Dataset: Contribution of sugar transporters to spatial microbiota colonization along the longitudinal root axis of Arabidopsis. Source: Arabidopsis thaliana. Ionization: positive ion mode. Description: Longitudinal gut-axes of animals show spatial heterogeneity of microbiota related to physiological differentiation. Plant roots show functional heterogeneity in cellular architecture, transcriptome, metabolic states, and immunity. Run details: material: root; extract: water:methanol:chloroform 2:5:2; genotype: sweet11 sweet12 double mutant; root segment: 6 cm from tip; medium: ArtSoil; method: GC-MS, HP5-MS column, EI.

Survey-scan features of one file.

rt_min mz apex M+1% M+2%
6.15 193.0 5.2e3 19 11
6.15 177.0 3.5e3 - -
6.15 265.0 3.2e3 - -
6.15 280.0 3.2e3 - -
6.15 140.0 2.9e3 - -
6.15 281.0 2.4e3 25 17
6.15 205.0 2.1e3 - -
6.15 210.9 1.7e3 - -
6.15 162.9 1.6e3 - -
6.15 299.0 1.3e3 - -
6.15 266.0 1.1e3 - -
6.15 177.9 1.1e3 - -
6.16 247.0 5.0e3 25 26
6.16 189.0 5.0e3 - -
6.16 263.0 3.5e3 - -
6.16 164.9 1.2e3 - -
6.16 264.0 1.1e3 - -
6.16 187.1 3.2e3 19 -
6.16 145.0 2.3e3 - -
6.16 256.0 1.9e3 17 -
6.16 90.0 1.2e3 - -
6.16 186.0 2.3e3 - -
6.19 115.0 3.1e3 - -
6.19 101.0 4.3e3 - -
6.19 102.0 3.5e3 - -
6.19 150.0 3.1e3 - -
6.19 203.0 1.9e3 - -
6.19 175.0 1.4e3 - -
6.19 152.9 9.2e2 - -
6.19 87.0 3.0e3 - -
6.19 151.0 1.3e3 - -
6.19 234.0 1.2e3 27 -
6.19 94.0 8.8e2 - -
6.20 129.0 3.7e3 - -
6.21 173.0 1.2e3 - -
6.24 285.0 1.3e3 27 -
6.26 174.1 6.5e3 - -
6.26 189.0 9.5e2 - -
6.26 175.0 1.5e3 - -
6.26 222.0 1.1e3 - -
6.27 221.0 3.5e3 - -
6.27 197.1 1.7e3 - -
6.28 129.0 2.8e3 - -
6.28 251.0 2.0e3 18 -
6.28 145.0 1.8e3 - -
6.28 83.0 1.4e3 - -
6.30 113.9 9.8e2 - -
6.32 120.0 1.3e3 - -
6.34 272.0 1.2e3 - -
6.35 192.0 1.4e3 - -
6.35 162.0 9.3e2 - -
6.35 141.0 9.9e2 - -
6.35 161.0 3.9e3 - -
6.36 193.0 3.0e3 21 15
6.36 191.0 2.2e3 - -
6.36 237.9 1.4e3 - -
6.36 282.0 1.3e3 - -
6.36 281.1 3.9e3 - -
6.36 237.0 2.2e3 - -
6.36 283.0 8.9e2 - -
6.39 122.9 8.9e2 - -
6.40 123.9 1.3e3 - -
6.42 173.1 3.2e3 - -
6.42 98.1 2.9e3 - -
6.42 99.0 1.1e3 - -
6.43 117.0 5.0e3 - -
6.43 144.0 2.5e3 - -
6.43 159.0 1.0e3 - -
6.43 160.0 4.7e3 16 12
6.43 145.0 4.5e3 - -
6.43 83.1 2.8e3 - -
6.43 129.0 2.9e3 - -
6.49 154.0 5.4e3 17 -
6.49 174.0 1.8e3 - -
6.49 128.0 1.5e3 - -
6.49 146.1 5.0e3 - -
6.49 156.0 2.5e3 - -
6.50 217.0 3.2e3 22 10
6.51 170.0 6.2e3 15 5
6.51 120.0 2.3e3 - -
6.52 102.0 2.1e3 - -
6.55 173.1 4.3e3 20 11
6.55 68.0 9.3e2 - -
6.56 155.0 2.6e3 - -
6.56 144.0 1.5e3 - -
6.56 155.9 1.1e3 - -
6.60 129.0 4.7e3 - -
6.60 115.0 4.5e3 - -
6.60 109.1 2.9e3 - -
6.60 99.0 1.0e3 - -
6.60 145.0 6.8e3 - -
6.60 143.0 4.1e3 - -
6.60 160.0 3.4e3 - -
6.60 111.0 2.7e3 - -
6.60 117.0 6.9e3 - -
6.60 159.0 5.9e3 - -
6.60 113.1 4.3e3 - -
6.60 161.0 1.2e3 - -
6.61 95.0 1.4e3 - -
6.61 198.0 1.6e3 - -
6.61 295.9 1.0e3 - -
6.61 279.9 1.2e3 - -
6.62 71.0 2.8e3 - -
6.62 85.0 1.5e3 - -
6.63 105.0 6.0e3 - -
6.63 136.0 3.6e3 - -
6.66 151.0 4.2e3 - -
6.67 244.0 6.2e3 24 10
6.67 151.9 1.6e3 - -
6.67 273.9 1.3e3 - -
6.67 112.0 1.1e3 - -
6.67 98.0 1.0e3 - -
6.67 100.0 2.8e3 - -
6.67 218.0 1.6e3 - -
6.67 101.9 1.1e3 - -
6.67 190.1 2.2e3 - -
6.67 94.0 1.5e3 - -
6.69 204.0 4.0e3 25 11
6.72 174.0 1.2e3 - -
6.74 217.0 9.0e2 - -
6.78 155.0 3.3e3 - -
6.79 111.0 1.3e3 - -
6.82 183.0 1.7e3 - -
6.85 88.0 3.8e3 - -
6.85 221.0 3.7e3 26 16
6.85 205.0 2.5e3 - -
6.85 209.0 1.5e3 - -
6.85 125.1 1.4e3 - -
6.85 122.1 7.0e3 - -
6.85 81.1 6.7e3 - -
6.85 105.0 5.3e3 - -
6.85 332.1 4.6e3 27 17
6.85 278.1 3.6e3 25 16
6.85 150.9 1.5e3 - -
6.85 168.1 9.5e2 - -
6.86 124.1 7.0e3 - -
6.86 67.0 7.0e3 - -
6.86 95.0 5.7e3 - -
6.86 123.1 4.8e3 - -
6.86 141.1 4.6e3 - -
6.86 94.0 4.2e3 - -
6.86 111.1 3.3e3 - -
6.86 112.1 3.1e3 - -
6.86 68.0 3.1e3 - -
6.86 101.0 3.1e3 - -
6.86 114.0 2.1e3 - -
6.86 204.0 1.5e3 - -
6.86 65.0 1.5e3 - -
6.86 138.1 5.0e3 - -
6.86 71.1 3.5e3 - -
6.86 113.0 2.1e3 - -
6.86 121.0 1.7e3 - -
6.90 191.0 2.2e3 - -
6.90 200.0 1.0e3 - -
6.90 207.0 6.9e3 21 -
6.91 248.9 3.0e3 26 -
6.91 192.9 2.6e3 23 -
6.92 112.0 3.0e3 - -
6.93 124.1 6.2e3 - -
6.93 80.0 4.8e3 - -
6.93 141.1 4.7e3 - -
6.93 129.0 3.6e3 - -
6.93 114.0 2.2e3 - -
6.93 140.1 2.1e3 - -
6.93 125.0 1.2e3 - -
6.93 138.1 5.9e3 - -
6.93 122.1 5.1e3 - -
6.93 95.1 5.1e3 - -
6.93 123.1 4.9e3 - -
6.93 94.1 4.0e3 - -
6.93 93.0 3.9e3 - -
6.93 111.1 3.6e3 - -
6.93 108.0 3.5e3 - -
6.93 121.0 2.1e3 - -
6.93 168.1 1.3e3 - -
6.93 81.1 6.9e3 - -
6.97 113.0 5.9e3 - -
6.97 182.0 2.0e3 - -
6.98 171.0 7.0e3 - -
6.98 114.0 3.0e3 - -
6.98 120.0 2.2e3 - -
6.98 112.0 2.1e3 - -
6.98 161.0 2.1e3 - -
6.98 99.0 1.8e3 - -
6.98 156.9 1.2e3 - -
6.99 210.0 6.9e3 - -
6.99 68.0 6.4e3 - -
6.99 212.1 5.6e3 22 -
6.99 143.0 4.5e3 - -
6.99 109.0 4.0e3 - -
6.99 195.0 2.5e3 - -
6.99 206.0 1.5e3 - -
6.99 144.0 1.4e3 - -
6.99 162.0 1.2e3 - -
6.99 159.0 1.1e3 - -
6.99 158.0 1.0e3 - -
6.99 172.0 9.1e2 - -
6.99 180.9 9.0e2 - -
6.99 156.0 3.8e3 - -
6.99 220.0 3.3e3 - -
